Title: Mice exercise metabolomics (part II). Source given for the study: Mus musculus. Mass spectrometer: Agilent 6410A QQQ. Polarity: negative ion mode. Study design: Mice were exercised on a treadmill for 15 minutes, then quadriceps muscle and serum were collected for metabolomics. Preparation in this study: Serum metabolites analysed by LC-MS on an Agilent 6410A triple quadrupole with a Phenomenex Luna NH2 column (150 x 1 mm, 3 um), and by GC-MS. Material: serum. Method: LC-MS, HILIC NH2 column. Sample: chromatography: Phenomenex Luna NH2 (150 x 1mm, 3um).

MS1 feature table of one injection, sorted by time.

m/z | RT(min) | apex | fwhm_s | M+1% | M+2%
477.267 | 19.38 | 9.1e2 | 14 | - | -
115.079 | 19.39 | 9.6e2 | 19 | - | -
378.994 | 19.41 | 1.4e3 | 17 | - | -
117.019 | 19.41 | 7.4e2 | 11 | - | -
78.961 | 19.43 | 1.8e3 | 9 | - | -
488.287 | 19.43 | 7.4e2 | 67 | - | -
116.965 | 19.43 | 6.8e2 | 57 | - | -
705.990 | 19.43 | 6.5e2 | 20 | - | -
408.012 | 19.44 | 1.9e3 | 8 | - | -
226.943 | 19.44 | 1.6e3 | 7 | - | -
158.926 | 19.44 | 1.5e3 | 8 | - | -
340.941 | 19.44 | 1.3e3 | 9 | - | -
371.975 | 19.44 | 1.1e3 | 11 | - | -
346.059 | 19.46 | 2.2e3 | 9 | - | -
485.983 | 19.46 | 1.9e3 | 7 | - | -
463.982 | 19.46 | 1.8e3 | 7 | - | -
875.032 | 19.46 | 1.2e3 | 6 | - | -
530.000 | 19.46 | 1.1e3 | 7 | - | -
418.924 | 19.46 | 7.7e2 | 6 | - | -
659.955 | 19.46 | 7.3e2 | 4 | - | -
324.935 | 19.46 | 6.6e2 | 7 | - | -
474.844 | 19.48 | 1.5e3 | 36 | - | -
505.973 | 19.48 | 1.2e3 | 8 | - | -
450.951 | 19.48 | 8.4e2 | 12 | - | -
352.858 | 19.48 | 7.0e2 | 11 | - | -
328.051 | 19.48 | 7.0e2 | 11 | - | -
408.018 | 19.49 | 1.6e3 | 10 | - | -
256.238 | 19.51 | 7.2e2 | 20 | - | -
276.932 | 19.53 | 7.1e2 | 32 | - | -
505.276 | 19.53 | 6.7e2 | 14 | - | -
198.956 | 19.54 | 1.1e3 | 34 | - | -
219.846 | 19.56 | 1.0e3 | 10 | - | -
293.892 | 19.56 | 6.8e2 | 18 | - | -
174.060 | 19.56 | 6.6e2 | 9 | - | -
504.287 | 19.56 | 6.5e2 | 24 | - | -
395.869 | 19.58 | 7.7e2 | 25 | - | -
162.842 | 19.59 | 1.7e3 | 25 | - | -
487.285 | 19.61 | 2.1e3 | 189 | - | -
199.806 | 19.61 | 1.2e3 | 22 | - | -
274.883 | 19.61 | 8.6e2 | 25 | - | -
283.268 | 19.63 | 1.7e3 | 50 | - | -
221.847 | 19.63 | 7.3e2 | 12 | - | -
155.949 | 19.64 | 1.1e3 | 49 | - | -
997.014 | 19.64 | 9.9e2 | 100 | - | -
193.055 | 19.64 | 7.7e2 | 14 | - | -
380.905 | 19.64 | 7.0e2 | 18 | - | -
195.813 | 19.66 | 2.1e3 | 65 | - | -
173.960 | 19.66 | 1.8e3 | 51 | - | -
257.819 | 19.66 | 1.4e3 | 19 | - | -
352.856 | 19.66 | 7.7e2 | 9 | - | -
461.267 | 19.69 | 8.7e2 | 25 | - | -
461.273 | 19.71 | 9.7e2 | 67 | - | -
505.282 | 19.71 | 8.9e2 | 15 | - | -
261.058 | 19.71 | 8.5e2 | 20 | - | -
289.912 | 19.73 | 1.0e3 | 32 | - | -
276.936 | 19.73 | 6.9e2 | 11 | - | -
366.891 | 19.74 | 1.8e3 | 21 | - | -
329.921 | 19.74 | 7.2e2 | 12 | - | -
370.872 | 19.74 | 7.0e2 | 16 | - | -
311.911 | 19.78 | 1.2e3 | 22 | - | -
134.897 | 19.78 | 1.1e3 | 44 | - | -
397.539 | 19.78 | 9.6e2 | 5 | - | -
115.079 | 19.79 | 1.2e3 | 57 | - | -
211.933 | 19.79 | 9.6e2 | 39 | - | -
219.850 | 19.79 | 8.9e2 | 6 | - | -
116.965 | 19.79 | 7.1e2 | 10 | - | -
176.050 | 19.81 | 8.8e2 | 13 | - | -
378.998 | 19.81 | 8.1e2 | 6 | - | -
214.916 | 19.83 | 1.9e3 | 26 | - | -
297.825 | 19.83 | 1.3e3 | 29 | - | -
299.822 | 19.83 | 1.2e3 | 24 | - | -
156.948 | 19.83 | 8.7e2 | 7 | - | -
325.021 | 19.83 | 7.1e2 | 28 | - | -
398.866 | 19.83 | 7.1e2 | 23 | - | -
197.043 | 19.84 | 1.1e3 | 15 | - | -
314.908 | 19.86 | 1.7e3 | 28 | - | -
199.809 | 19.86 | 1.2e3 | 14 | - | -
338.899 | 19.86 | 1.1e3 | 31 | - | -
313.909 | 19.86 | 1.0e3 | 14 | - | -
268.902 | 19.86 | 9.9e2 | 27 | - | -
212.930 | 19.86 | 7.3e2 | 26 | - | -
310.905 | 19.88 | 2.0e3 | 48 | - | -
257.823 | 19.88 | 1.5e3 | 27 | - | -
255.824 | 19.88 | 1.4e3 | 27 | - | -
196.904 | 19.88 | 1.4e3 | 18 | - | -
313.912 | 19.88 | 1.2e3 | 34 | - | -
219.847 | 19.88 | 9.0e2 | 8 | - | -
470.255 | 19.88 | 8.2e2 | 5 | - | -
442.869 | 19.88 | 8.2e2 | 37 | - | -
260.924 | 19.88 | 7.3e2 | 7 | - | -
160.844 | 19.89 | 1.7e3 | 35 | - | -
141.020 | 19.91 | 7.1e2 | 47 | - | -
221.844 | 19.91 | 6.8e2 | 40 | - | -
208.073 | 19.93 | 7.8e2 | 10 | - | -
156.947 | 19.94 | 1.0e3 | 13 | - | -
398.958 | 19.96 | 1.5e3 | 9 | - | -
341.001 | 19.98 | 1.5e3 | 7 | - | -
378.991 | 19.98 | 7.9e2 | 26 | - | -
350.866 | 19.98 | 6.8e2 | 8 | - | -
366.994 | 19.99 | 9.8e2 | 9 | - | -
